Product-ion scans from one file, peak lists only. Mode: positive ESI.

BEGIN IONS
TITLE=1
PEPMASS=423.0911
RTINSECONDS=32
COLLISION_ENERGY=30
197.0711 999
423.0911 198
227.0274 48
END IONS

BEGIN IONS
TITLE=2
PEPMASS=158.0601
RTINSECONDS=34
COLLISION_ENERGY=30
158.0601 999
130.0653 309
END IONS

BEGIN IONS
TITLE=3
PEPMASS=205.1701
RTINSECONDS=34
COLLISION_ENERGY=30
205.1699 999
187.0866 13
149.1073 7
149.0232 6
93.0703 5
END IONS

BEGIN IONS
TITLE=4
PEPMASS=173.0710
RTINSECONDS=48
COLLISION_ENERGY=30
173.0709 999
145.0760 53
130.0652 33
END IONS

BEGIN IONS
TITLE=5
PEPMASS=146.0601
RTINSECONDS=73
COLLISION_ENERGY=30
146.0600 999
118.0654 14
104.0498 8
END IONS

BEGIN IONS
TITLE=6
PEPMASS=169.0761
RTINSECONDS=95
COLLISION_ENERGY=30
169.0759 999
125.0710 10
70.0657 6
END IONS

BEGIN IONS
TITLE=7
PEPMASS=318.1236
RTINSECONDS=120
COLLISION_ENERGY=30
300.1128 999
318.1234 910
END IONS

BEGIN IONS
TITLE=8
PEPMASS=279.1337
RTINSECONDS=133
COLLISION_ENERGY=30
147.0914 999
279.1334 78
END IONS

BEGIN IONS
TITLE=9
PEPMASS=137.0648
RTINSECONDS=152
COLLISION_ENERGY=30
137.0650 999
120.0388 39
120.0326 9
95.0439 9
END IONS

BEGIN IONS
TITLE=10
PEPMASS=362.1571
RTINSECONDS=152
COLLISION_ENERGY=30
136.0618 999
END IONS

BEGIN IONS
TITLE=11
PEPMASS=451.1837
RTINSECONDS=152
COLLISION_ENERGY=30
136.0618 999
END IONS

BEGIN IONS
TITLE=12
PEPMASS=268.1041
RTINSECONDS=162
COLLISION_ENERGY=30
136.0619 999
268.1040 168
END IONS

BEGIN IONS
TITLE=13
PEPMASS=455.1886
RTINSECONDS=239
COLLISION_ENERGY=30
112.0508 999
228.0976 133
END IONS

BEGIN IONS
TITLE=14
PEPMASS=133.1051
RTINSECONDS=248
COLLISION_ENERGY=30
87.1004 999
86.0970 225
END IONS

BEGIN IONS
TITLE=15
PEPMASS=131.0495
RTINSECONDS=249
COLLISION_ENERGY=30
86.0970 999
103.0546 765
END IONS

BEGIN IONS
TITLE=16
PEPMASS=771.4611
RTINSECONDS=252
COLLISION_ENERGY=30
118.0865 999
END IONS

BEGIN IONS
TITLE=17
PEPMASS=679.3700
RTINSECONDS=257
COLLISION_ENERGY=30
118.0864 999
END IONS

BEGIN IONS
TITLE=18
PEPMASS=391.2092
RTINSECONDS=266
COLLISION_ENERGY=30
138.0550 999
254.1611 125
195.1129 51
149.0234 46
END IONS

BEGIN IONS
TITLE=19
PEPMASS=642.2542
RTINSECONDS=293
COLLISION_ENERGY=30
642.2531 999
545.2009 39
527.1909 11
535.2031 8
END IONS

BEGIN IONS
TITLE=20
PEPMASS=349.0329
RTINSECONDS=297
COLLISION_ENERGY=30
193.9977 999
END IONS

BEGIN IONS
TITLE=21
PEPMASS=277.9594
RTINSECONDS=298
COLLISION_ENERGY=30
193.9977 999
END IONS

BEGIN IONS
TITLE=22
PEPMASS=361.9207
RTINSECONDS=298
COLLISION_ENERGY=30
193.9978 999
277.9590 68
END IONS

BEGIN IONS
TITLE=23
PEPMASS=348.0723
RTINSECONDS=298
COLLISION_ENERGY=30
348.0717 999
330.0610 12
87.0161 10
94.9299 10
193.9975 5
END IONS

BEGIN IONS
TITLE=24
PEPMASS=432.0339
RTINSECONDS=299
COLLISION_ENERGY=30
348.0717 999
END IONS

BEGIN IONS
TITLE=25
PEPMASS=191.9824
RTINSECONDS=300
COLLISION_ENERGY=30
191.9821 999
162.0762 38
61.9826 37
61.0798 34
74.0583 34
END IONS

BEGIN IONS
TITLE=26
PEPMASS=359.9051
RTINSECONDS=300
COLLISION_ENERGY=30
191.9820 999
275.9431 59
END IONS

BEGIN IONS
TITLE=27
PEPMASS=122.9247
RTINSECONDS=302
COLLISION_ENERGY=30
122.9244 999
94.9298 763
111.4885 341
74.6245 292
73.6726 292
68.1129 265
112.4657 263
58.5765 258
54.7948 250
85.8100 247
62.3121 246
77.7084 245
54.5126 236
77.2144 233
66.3040 232
END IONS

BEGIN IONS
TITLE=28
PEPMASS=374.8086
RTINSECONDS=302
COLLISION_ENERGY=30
122.9245 999
206.8857 554
290.8466 71
END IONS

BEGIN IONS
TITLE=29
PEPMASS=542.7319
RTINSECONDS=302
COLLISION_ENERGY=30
122.9246 999
206.8858 480
290.8469 422
END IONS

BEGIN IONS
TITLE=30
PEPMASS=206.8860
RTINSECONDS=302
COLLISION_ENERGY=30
122.9245 999
END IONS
